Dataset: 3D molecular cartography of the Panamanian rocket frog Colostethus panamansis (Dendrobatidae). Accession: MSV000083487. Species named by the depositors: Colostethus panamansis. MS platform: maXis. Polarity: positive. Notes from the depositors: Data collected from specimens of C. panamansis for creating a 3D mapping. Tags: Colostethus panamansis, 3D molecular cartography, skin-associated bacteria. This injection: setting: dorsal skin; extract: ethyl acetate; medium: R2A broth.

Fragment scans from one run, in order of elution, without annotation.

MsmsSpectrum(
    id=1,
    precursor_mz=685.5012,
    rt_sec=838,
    productMz=[356.134,361.086,158.992,239.135,359.085,552.428,683.568,216.997,341.071,131.027,175.062,167.086,418.138,153.080,376.215,368.070,399.273,683.746,439.056,430.107,479.040,163.018],
    abundance=[100,87,67,66,58,55,53,53,48,47,47,46,46,45,45,44,44,44,44,43,43,43]
)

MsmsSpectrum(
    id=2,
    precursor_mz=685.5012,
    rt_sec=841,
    productMz=[216.957,226.986,359.093,131.030,240.135,158.990,505.055,285.078,277.111,483.051,157.142,360.101,150.963,535.379,683.656,335.070,278.961,123.065,357.208,424.973,403.363,251.084],
    abundance=[100,92,57,50,48,42,40,39,36,34,33,33,32,32,31,31,31,29,29,29,29,29]
)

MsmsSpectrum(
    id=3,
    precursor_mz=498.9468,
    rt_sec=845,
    productMz=[158.989,226.990,248.028,101.091,237.033,371.199,234.950,428.020,133.102,251.037,331.119,359.055,192.010,431.005,171.004,182.043,430.351,121.004,222.056,353.286,453.349,203.106],
    abundance=[100,65,21,9,9,7,7,6,6,6,6,6,6,6,6,6,6,5,5,5,5,5]
)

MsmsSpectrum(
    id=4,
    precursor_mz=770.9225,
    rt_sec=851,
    productMz=[226.989,362.988,430.986,158.990,294.988,227.992,363.990,498.984,431.992,364.989,566.981],
    abundance=[100,25,14,10,5,2,2,1,1,1,1]
)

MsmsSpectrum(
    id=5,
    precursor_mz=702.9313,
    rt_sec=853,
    productMz=[226.989,158.990,362.987,430.985,294.990,227.992,563.593,498.980],
    abundance=[100,23,17,7,5,4,2,1]
)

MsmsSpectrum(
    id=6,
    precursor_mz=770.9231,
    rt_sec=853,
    productMz=[226.989,362.986,158.990,430.986,294.986,227.997,498.984,566.978,431.989,363.987],
    abundance=[100,26,15,14,5,3,2,1,1,1]
)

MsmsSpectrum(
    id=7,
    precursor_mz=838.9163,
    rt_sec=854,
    productMz=[226.989,362.987,430.989,158.991,294.987,498.983,566.989,227.994,363.993,216.955,242.967,702.995,364.984,797.017,226.941,500.010],
    abundance=[100,43,28,11,9,7,3,2,2,2,2,1,1,1,1,1]
)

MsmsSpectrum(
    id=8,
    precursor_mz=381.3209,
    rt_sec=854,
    productMz=[336.285,291.218,234.151,279.215,292.223,126.110,225.196,337.288,206.152,180.130,112.095,236.167,178.115,263.181,293.229,322.275,263.223,178.153,166.114,149.085,235.155,280.220],
    abundance=[100,81,47,20,16,15,15,12,12,10,10,10,9,8,8,6,5,5,5,5,5,4]
)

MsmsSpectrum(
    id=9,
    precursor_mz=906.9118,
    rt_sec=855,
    productMz=[226.989,430.989,362.988,498.982,158.991,566.974,294.988,790.633,634.989,242.966,510.350,431.977,387.087,499.982,702.985,227.997,770.974,367.116,762.660,487.070,251.070,253.002],
    abundance=[100,46,43,15,14,7,7,5,5,5,4,4,4,4,3,3,3,3,3,3,3,3]
)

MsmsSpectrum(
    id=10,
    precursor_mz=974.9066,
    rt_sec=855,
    productMz=[226.989,430.987,362.986,498.983,140.090,634.986,566.991,158.989,216.962,598.940,363.991,294.997,510.348,251.074,352.964,842.631,910.670,702.991,365.040,164.047,227.989,276.099],
    abundance=[100,67,37,30,14,12,12,10,9,8,7,7,6,6,6,6,6,5,5,5,5,5]
)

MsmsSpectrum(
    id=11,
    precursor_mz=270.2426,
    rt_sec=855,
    productMz=[225.197,168.130,207.182,98.076,148.110,140.131,167.145,226.179,230.173,124.112,169.135,189.144,100.129,186.119,169.114,208.185,178.019,139.140,208.138,227.195,190.172,198.130],
    abundance=[100,48,36,21,20,16,15,11,9,7,7,7,6,6,5,5,5,4,4,4,4,4]
)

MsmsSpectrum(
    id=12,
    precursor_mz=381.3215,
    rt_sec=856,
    productMz=[291.220,336.283,234.152,126.112,112.094,180.132,337.292,292.223,225.199,206.148,279.213,263.223,265.197,263.182,261.207,157.161,320.245,178.115,236.162,280.217,308.252,318.270],
    abundance=[100,89,55,39,23,23,20,18,17,15,15,11,11,11,7,7,7,6,6,6,5,5]
)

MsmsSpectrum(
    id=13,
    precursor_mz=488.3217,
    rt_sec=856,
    productMz=[445.310,446.308,325.327,195.033,444.421,326.334,445.428,427.293,365.319,177.026,226.990,103.029,216.954,120.989,449.953,348.313,164.944,178.082,121.120,481.328,141.085,126.072],
    abundance=[100,39,36,18,13,12,12,12,9,7,5,5,5,4,4,4,4,4,3,3,3,3]
)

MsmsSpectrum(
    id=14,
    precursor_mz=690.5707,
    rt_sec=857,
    productMz=[549.580,550.582,551.593,239.273,237.262,123.137,216.957,226.990,238.262,510.352,282.327,240.286,219.250,103.139,280.305,552.640,547.566,135.139,552.602,657.048,149.159,311.306],
    abundance=[100,34,30,9,6,6,5,5,5,3,3,3,3,3,2,2,2,2,2,2,2,2]
)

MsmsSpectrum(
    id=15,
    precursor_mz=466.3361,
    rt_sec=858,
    productMz=[325.328,294.330,326.330,251.276,121.118,155.042,120.103,101.078,122.145,302.107,258.101,173.056,131.058,135.137,253.157,107.101,247.081,103.142,177.189,243.122,295.343,377.274],
    abundance=[100,25,17,11,7,7,6,5,5,5,5,4,4,4,4,4,4,4,4,3,3,3]
)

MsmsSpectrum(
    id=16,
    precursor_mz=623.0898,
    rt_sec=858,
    productMz=[540.097,558.108,478.067,476.073,394.038,416.045,456.068,332.008,541.096,414.050,458.062,396.037,559.112,292.976,289.996,290.980,354.011,269.987,352.018,415.036,308.994,479.075],
    abundance=[100,34,30,26,22,16,14,14,12,11,11,9,7,7,6,5,5,5,5,4,4,4]
)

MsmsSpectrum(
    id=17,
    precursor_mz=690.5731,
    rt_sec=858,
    productMz=[549.580,550.587,551.592,237.261,547.557,280.309,111.139,219.244,239.272,552.601,311.308,282.317,135.136,240.278,281.308,297.176,351.095,341.363,189.117,295.047,457.304,210.102],
    abundance=[100,34,30,9,6,5,5,5,4,4,4,3,3,2,2,2,2,2,2,2,2,2]
)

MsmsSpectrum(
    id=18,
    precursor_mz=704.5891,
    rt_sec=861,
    productMz=[563.604,564.607,565.612,237.259,567.591,109.118,561.591,186.166,389.243,120.983,163.027,151.172,500.987,657.347,199.084,308.341,640.385,128.038,148.104,175.127,631.048,586.776],
    abundance=[100,39,12,10,9,7,7,7,6,6,6,6,6,6,5,5,5,5,5,5,5,5]
)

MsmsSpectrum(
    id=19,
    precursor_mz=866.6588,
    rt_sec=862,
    productMz=[563.598,564.601,188.124,304.141,151.176,109.125,239.268,565.617,518.244,537.290,240.275,251.080,504.207,420.332,426.822,562.581,191.067,830.684,581.436,269.122,301.189,134.025],
    abundance=[100,52,11,8,7,7,7,7,7,7,7,6,6,6,6,6,6,6,6,6,6,6]
)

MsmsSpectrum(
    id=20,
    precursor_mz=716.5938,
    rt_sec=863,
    productMz=[575.600,577.618,576.602,578.616,280.311,137.157,121.123,339.346,308.350,237.257,97.121,579.627,239.274,240.280,149.161,265.293,645.268,297.145,111.140,177.992,247.292,313.342],
    abundance=[100,76,41,21,14,14,13,10,8,8,7,6,6,6,5,5,5,5,5,4,4,4]
)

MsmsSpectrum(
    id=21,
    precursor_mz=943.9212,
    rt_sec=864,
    productMz=[912.982,934.986,661.956,940.491,933.487,911.490,319.661,837.121,486.328,743.677,922.455,771.196,941.594,240.131,936.004,941.672,921.008,914.479,279.208,803.117,824.147,883.431],
    abundance=[100,97,76,59,57,56,55,53,52,52,52,50,50,49,48,48,47,46,46,45,45,44]
)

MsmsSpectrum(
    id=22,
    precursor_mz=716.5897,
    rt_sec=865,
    productMz=[575.600,577.615,576.605,578.624,266.300,121.119,219.244,313.319,113.124,281.331,238.272,311.308,123.136,505.925,237.256,516.838,159.154,126.078,579.637,255.270,473.403,501.260],
    abundance=[100,55,40,20,10,7,7,6,6,6,6,5,5,5,5,5,5,5,5,5,5,5]
)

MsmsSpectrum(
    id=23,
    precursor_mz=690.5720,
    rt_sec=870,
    productMz=[549.584,550.587,551.590,549.521,237.158,313.324,239.279,622.132,254.130,97.124,494.228,608.240,445.140,494.807,278.150,297.181,528.199,552.605,131.833,417.190,603.264,471.011],
    abundance=[100,30,23,13,11,9,8,7,7,6,6,6,6,6,6,6,6,6,5,5,5,5]
)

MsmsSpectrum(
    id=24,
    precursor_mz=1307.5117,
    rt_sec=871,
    productMz=[479.197,317.115,299.103,641.281,443.171,183.040,281.089,480.201,803.368,642.285,263.078,213.154,605.246,325.164,109.050,407.144,173.044,444.177,497.194,155.096,163.091,1145.315],
    abundance=[100,79,43,38,35,19,16,15,14,11,9,9,8,8,8,8,8,7,6,5,5,5]
)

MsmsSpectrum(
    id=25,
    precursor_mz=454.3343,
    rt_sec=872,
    productMz=[313.325,314.325,213.057,282.323,155.036,214.048,95.101,173.050,202.226,226.216,178.122,250.042,283.124,343.860,280.931,136.083,266.151,372.034,114.079,146.078,272.177,154.046],
    abundance=[100,34,15,11,11,10,9,9,9,9,8,8,8,7,7,7,7,7,7,7,6,6]
)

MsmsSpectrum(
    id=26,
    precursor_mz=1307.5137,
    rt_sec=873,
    productMz=[479.196,317.115,299.102,641.278,443.171,281.091,480.196,803.348,642.284,444.174,173.049,1003.396,300.105,183.031,481.177,282.105,804.380,622.128,487.260,605.251,325.166,461.178],
    abundance=[100,78,29,28,27,16,16,12,12,10,8,5,5,5,5,5,5,5,5,4,4,4]
)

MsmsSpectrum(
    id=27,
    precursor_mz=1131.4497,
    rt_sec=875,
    productMz=[325.166,479.199,317.117,145.072,163.083,641.275,487.251,299.095,803.366,965.426,326.171,402.176,645.310,173.051,281.087,1073.488,289.133,307.155,1127.505,183.036,942.365,642.266],
    abundance=[100,61,43,40,30,28,27,26,20,18,14,12,12,11,11,11,11,10,9,9,9,8]
)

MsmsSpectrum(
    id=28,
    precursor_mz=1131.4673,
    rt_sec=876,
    productMz=[325.166,317.115,641.280,163.088,479.197,299.100,487.246,145.074,803.354,606.251,1097.993,183.035,445.183,665.288,483.229,1089.439,173.045,480.209,564.265,965.457,444.176,281.085],
    abundance=[100,57,52,48,44,34,24,21,17,15,14,13,12,12,12,11,10,9,9,9,9,9]
)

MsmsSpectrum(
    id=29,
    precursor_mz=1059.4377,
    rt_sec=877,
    productMz=[325.168,479.195,317.116,163.087,487.245,299.099,641.275,480.203,145.073,671.294,649.332,326.170,509.240,443.174,488.257,289.138,347.147,965.430,973.522,348.162,281.089,643.275],
    abundance=[100,61,44,40,30,26,19,18,16,16,15,15,15,14,12,12,11,11,9,8,8,8]
)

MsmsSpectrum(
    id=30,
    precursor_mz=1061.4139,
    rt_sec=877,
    productMz=[325.165,317.114,479.199,145.073,299.102,641.280,163.086,347.148,605.249,833.377,487.242,803.385,767.298,281.091,509.235,326.167,300.113,575.781,289.138,965.441,146.079,480.221],
    abundance=[100,68,54,51,38,31,24,18,15,14,14,12,11,11,11,10,10,10,10,9,9,9]
)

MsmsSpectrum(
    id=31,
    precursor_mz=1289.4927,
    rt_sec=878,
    productMz=[317.116,479.193,443.162,299.101,281.087,641.270,407.132,480.197,803.374,325.170,155.036,242.173,1148.033,739.346,183.032,441.166,264.072,421.129,480.291,1072.955,321.110,804.374],
    abundance=[100,49,38,37,27,21,10,9,9,8,8,8,8,7,7,6,6,6,6,6,6,6]
)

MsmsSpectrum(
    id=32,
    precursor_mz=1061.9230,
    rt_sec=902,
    productMz=[325.142,479.159,317.097,145.061,299.085,641.239,480.172,163.078,487.216,803.302,326.151,825.281,642.227,173.030,336.108,318.095,509.182,671.262,965.386,225.037,183.025,649.260],
    abundance=[100,64,50,40,38,28,24,22,20,18,14,12,11,10,10,10,10,9,9,9,9,9]
)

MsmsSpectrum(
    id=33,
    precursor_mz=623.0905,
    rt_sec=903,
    productMz=[623.088,540.055,478.034,558.069,476.037,456.029,394.008,416.011,414.015,541.061,351.991,331.982,458.021,289.971,353.991,396.004,269.959,329.986,291.966,559.072,373.998,349.996],
    abundance=[100,81,32,27,20,18,18,13,13,10,8,8,6,6,6,4,4,4,4,4,4,4]
)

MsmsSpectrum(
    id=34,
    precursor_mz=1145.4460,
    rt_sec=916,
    productMz=[317.092,299.080,479.166,444.142,443.135,183.021,281.072,641.233,173.040,145.064,325.149,480.183,282.064,318.107,443.185,480.157,642.222,425.110,622.092,225.040,127.056,389.089],
    abundance=[100,84,67,39,37,31,29,25,22,19,17,17,17,13,13,12,12,10,10,10,9,9]
)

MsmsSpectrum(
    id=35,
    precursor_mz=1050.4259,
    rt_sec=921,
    productMz=[479.160,325.147,317.090,163.075,145.064,641.242,299.079,487.228,289.121,803.290,402.149,642.249,326.138,483.185,480.160,327.155,318.095,966.389,965.371,605.215,127.049,173.034],
    abundance=[100,97,47,45,28,25,21,19,14,13,13,12,11,11,10,9,9,9,8,8,8,7]
)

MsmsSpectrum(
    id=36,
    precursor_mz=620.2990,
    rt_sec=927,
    productMz=[540.057,478.033,558.067,476.038,394.007,456.029,416.010,414.017,541.055,351.992,289.969,331.982,458.029,353.987,291.966,290.958,373.998,396.003,126.005,333.978,479.035,269.961],
    abundance=[100,39,34,26,24,18,15,12,10,9,8,8,6,6,5,5,4,4,4,4,4,4]
)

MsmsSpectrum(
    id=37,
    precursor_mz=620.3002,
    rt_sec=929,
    productMz=[540.054,558.068,478.033,476.039,394.007,456.030,416.012,414.014,331.984,541.057,458.025,351.995,289.969,291.965,333.981,353.989,479.035,269.961,329.990,396.003,372.002,290.952],
    abundance=[100,34,33,23,21,20,16,13,12,9,8,7,5,5,5,5,5,4,4,4,4,3]
)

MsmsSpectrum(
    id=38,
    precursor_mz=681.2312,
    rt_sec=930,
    productMz=[622.086,623.072,175.130,145.065,626.775,271.112,431.047,120.093,371.025,610.673,636.024,479.168,115.095,127.052,493.743,595.169,309.158,424.040,496.279,420.087,619.099,592.887],
    abundance=[100,15,12,11,9,9,9,8,8,8,8,8,8,7,7,7,7,7,7,7,7,7]
)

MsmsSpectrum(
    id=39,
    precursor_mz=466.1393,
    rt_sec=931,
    productMz=[254.111,178.090,236.102,190.089,208.104,255.119,195.096,276.146,179.095,97.040,365.723,156.098,152.071,391.723,381.130,166.072,182.142,304.696,161.121,198.122,227.099,387.702],
    abundance=[100,66,48,35,32,16,14,10,9,9,9,9,9,8,8,8,8,8,7,7,7,7]
)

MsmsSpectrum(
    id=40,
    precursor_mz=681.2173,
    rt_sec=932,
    productMz=[622.091,623.090,353.002,371.016,183.024,508.044,540.053,152.064,624.978,99.054,120.089,173.040,208.102,438.114,550.139,624.227,394.009,155.137,393.012,448.535,572.053,532.213],
    abundance=[100,19,14,12,11,11,10,10,9,9,8,8,8,8,8,8,8,8,8,8,7,7]
)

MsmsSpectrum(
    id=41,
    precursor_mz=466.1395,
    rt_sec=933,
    productMz=[254.112,178.086,190.095,208.102,236.099,231.043,253.103,209.106,270.104,148.090,124.016,136.076,252.096,102.061,146.074,142.971,105.079,151.996,222.088,325.679,178.059,185.065],
    abundance=[100,54,36,32,29,13,11,11,10,8,8,7,7,7,7,7,7,7,7,6,6,6]
)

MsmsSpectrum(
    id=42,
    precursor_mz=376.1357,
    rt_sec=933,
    productMz=[164.106,165.112,125.055,194.136,120.056,268.907,238.012,249.151,210.910,121.066,152.076,203.155,212.981,144.114,310.135,189.072,210.157,294.062,166.070,271.151,254.180,195.139],
    abundance=[100,29,14,12,9,8,8,8,8,7,7,7,7,6,6,6,6,6,6,6,6,6]
)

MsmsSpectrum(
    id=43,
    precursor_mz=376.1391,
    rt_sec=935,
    productMz=[164.107,125.060,194.132,292.129,136.071,149.078,166.069,178.138,333.875,162.091,123.073,193.134,127.068,251.959,130.081,189.147,221.081,324.221,325.656,333.719,110.081,115.093],
    abundance=[100,10,10,9,8,8,8,6,6,5,5,5,5,5,5,5,4,4,4,4,4,4]
)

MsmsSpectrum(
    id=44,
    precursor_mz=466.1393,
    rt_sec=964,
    productMz=[254.113,208.102,178.088,190.089,236.099,209.103,152.068,237.097,191.092,112.062,255.109,452.271,364.222,422.501,110.088,118.077,165.016,276.973,433.848,322.146,440.244,153.072],
    abundance=[100,60,55,36,30,12,11,11,10,10,9,8,8,8,7,7,7,7,6,6,6,5]
)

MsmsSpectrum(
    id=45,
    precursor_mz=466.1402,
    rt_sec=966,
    productMz=[254.112,208.098,178.091,190.089,236.097,255.111,152.067,155.062,210.103,161.060,270.122,365.955,369.185,224.160,252.101,277.138,441.254,258.121,136.072,234.088,207.037,194.079],
    abundance=[100,54,52,50,20,11,10,9,8,6,5,5,5,5,5,4,4,4,4,4,4,4]
)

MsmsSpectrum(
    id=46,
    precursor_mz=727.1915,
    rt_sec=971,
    productMz=[152.070,364.104,622.079,255.108,365.099,227.088,208.096,153.071,200.064,708.594,367.187,496.177,612.065,504.096,500.286,366.098,529.318,565.829,136.057,161.054,632.173,671.630],
    abundance=[100,20,13,8,8,6,6,5,5,5,5,5,4,4,4,4,4,4,4,4,3,3]
)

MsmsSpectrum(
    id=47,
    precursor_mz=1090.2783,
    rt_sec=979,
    productMz=[364.100,152.070,727.188,365.107,153.075,729.193,765.151,593.578,857.420,807.154,386.080,154.054,767.266,153.051,629.076,135.038,727.525,941.387,677.236,728.188,243.061,319.085],
    abundance=[100,59,33,10,9,8,7,7,6,6,5,5,5,4,4,4,4,4,4,4,4,4]
)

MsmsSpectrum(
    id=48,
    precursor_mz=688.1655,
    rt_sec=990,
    productMz=[152.071,364.094,153.070,365.094,624.099,399.043,572.652,135.042,314.143,147.126,671.943,200.080,184.073,251.121,362.145,141.110,97.037,366.119,182.072,664.316,173.111,646.881],
    abundance=[100,24,10,6,4,4,4,3,3,3,3,3,3,3,3,3,2,2,2,2,2,2]
)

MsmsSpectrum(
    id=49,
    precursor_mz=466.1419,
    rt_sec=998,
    productMz=[254.112,190.088,208.101,178.088,236.096,347.052,255.111,120.097,238.998,98.037,203.072,212.958,174.068,218.097,154.076,212.993,153.050,197.146,202.989,137.077,216.098,243.072],
    abundance=[100,49,46,41,26,15,13,8,7,7,7,7,6,6,6,6,6,5,5,5,5,5]
)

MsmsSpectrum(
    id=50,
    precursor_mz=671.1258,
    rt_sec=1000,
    productMz=[347.056,152.071,623.082,348.056,267.080,542.114,558.106,136.072,112.060,411.236,260.110,332.188,135.024,226.113,119.020,622.095,319.928,418.011,147.088,235.028,285.100,163.066],
    abundance=[100,31,16,13,9,9,9,8,8,8,8,7,7,7,7,7,6,6,6,6,6,6]
)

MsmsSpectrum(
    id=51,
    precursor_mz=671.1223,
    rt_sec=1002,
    productMz=[347.060,152.070,623.089,348.059,346.921,622.089,348.110,197.096,531.234,593.941,337.102,347.137,426.273,353.124,235.023,267.085,505.795,153.074,476.026,300.191,348.154,419.298],
    abundance=[100,35,23,14,7,7,6,5,5,5,5,5,5,5,5,5,5,5,5,5,5,5]
)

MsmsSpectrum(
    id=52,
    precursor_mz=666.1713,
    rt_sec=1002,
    productMz=[622.086,325.074,623.090,112.062,152.071,213.039,637.240,97.034,227.091,462.345,622.281,428.073,241.111,347.055,355.961,416.993,406.816,540.063,177.004,291.978,326.063,442.060],
    abundance=[100,15,12,9,9,9,6,5,5,5,5,5,5,5,5,5,5,5,4,4,4,4]
)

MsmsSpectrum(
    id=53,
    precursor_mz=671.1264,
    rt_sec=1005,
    productMz=[152.070,347.058,153.070,348.058,622.084,348.109,623.099,153.054,232.980,349.108,382.998,406.977,594.182,624.051,528.010,208.091,202.171,256.137,340.146,495.164,349.058,579.254],
    abundance=[100,62,15,15,14,11,9,7,6,6,5,5,4,4,4,4,4,4,4,3,3,3]
)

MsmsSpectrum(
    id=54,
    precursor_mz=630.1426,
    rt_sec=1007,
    productMz=[112.060,255.126,113.064,152.069,532.144,509.243,274.915,403.094,270.170,314.119,318.115,323.118,583.281,130.094,306.076,204.108,137.079],
    abundance=[100,14,14,11,9,9,8,7,7,7,7,7,7,6,6,6,5]
)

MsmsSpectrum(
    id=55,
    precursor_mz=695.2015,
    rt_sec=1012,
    productMz=[152.070,622.083,348.108,153.072,623.088,347.063,174.054,137.072,464.494,478.040,548.909,394.004,201.008,545.765,398.708,425.187,152.044,154.057,174.106,349.101,354.986,343.192],
    abundance=[100,61,14,13,7,6,5,5,4,4,4,4,3,3,3,3,3,3,3,3,3,3]
)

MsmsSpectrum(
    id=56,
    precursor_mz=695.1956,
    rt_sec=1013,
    productMz=[152.070,622.085,623.087,348.096,152.097,174.063,370.090,232.099,346.018,254.113,386.057,548.061,151.077,533.655,330.099,238.200,245.134,369.039,480.562,540.045,381.036,450.101],
    abundance=[100,82,17,11,10,9,6,5,4,4,4,4,4,4,4,4,4,4,4,4,4,4]
)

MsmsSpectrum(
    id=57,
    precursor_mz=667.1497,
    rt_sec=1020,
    productMz=[622.090,152.074,623.097,558.062,153.075,204.110,540.050,621.982,404.064,621.430,258.118,307.058,172.070,261.188,269.961,467.873,250.117,113.060,482.080,177.017,569.057,578.345],
    abundance=[100,19,13,8,7,5,5,5,5,4,4,4,4,4,4,4,4,4,4,4,4,3]
)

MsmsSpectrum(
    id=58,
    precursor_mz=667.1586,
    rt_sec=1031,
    productMz=[622.090,540.069,623.087,152.068,255.151,402.115,534.715,586.085,595.928,478.008,328.098,403.107,194.088,511.778,171.055,187.075,566.877,172.081,558.060,346.942,415.007],
    abundance=[100,19,18,7,6,6,5,5,5,5,5,5,5,5,4,4,4,4,4,4,4]
)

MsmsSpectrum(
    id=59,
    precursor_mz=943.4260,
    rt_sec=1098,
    productMz=[943.422,934.911,912.422,934.412,912.932,913.417,935.437,938.931,837.905,820.203,903.935,916.404,941.409,920.414,913.915,865.421,113.085,925.405,368.003,909.521,940.471,202.140],
    abundance=[100,18,17,15,10,10,10,8,8,7,7,7,7,6,6,6,5,5,5,5,5,5]
)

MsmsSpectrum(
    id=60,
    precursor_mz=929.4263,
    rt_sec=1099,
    productMz=[929.421,186.095,138.066,204.107,920.949,145.062,924.942,222.117,927.420,574.915,851.438,886.876,603.372,486.335,888.165,374.172,920.461,925.216,187.094,489.785,853.633,859.051],
    abundance=[100,21,13,13,10,10,10,9,9,9,9,8,7,7,7,7,7,7,7,7,7,7]
)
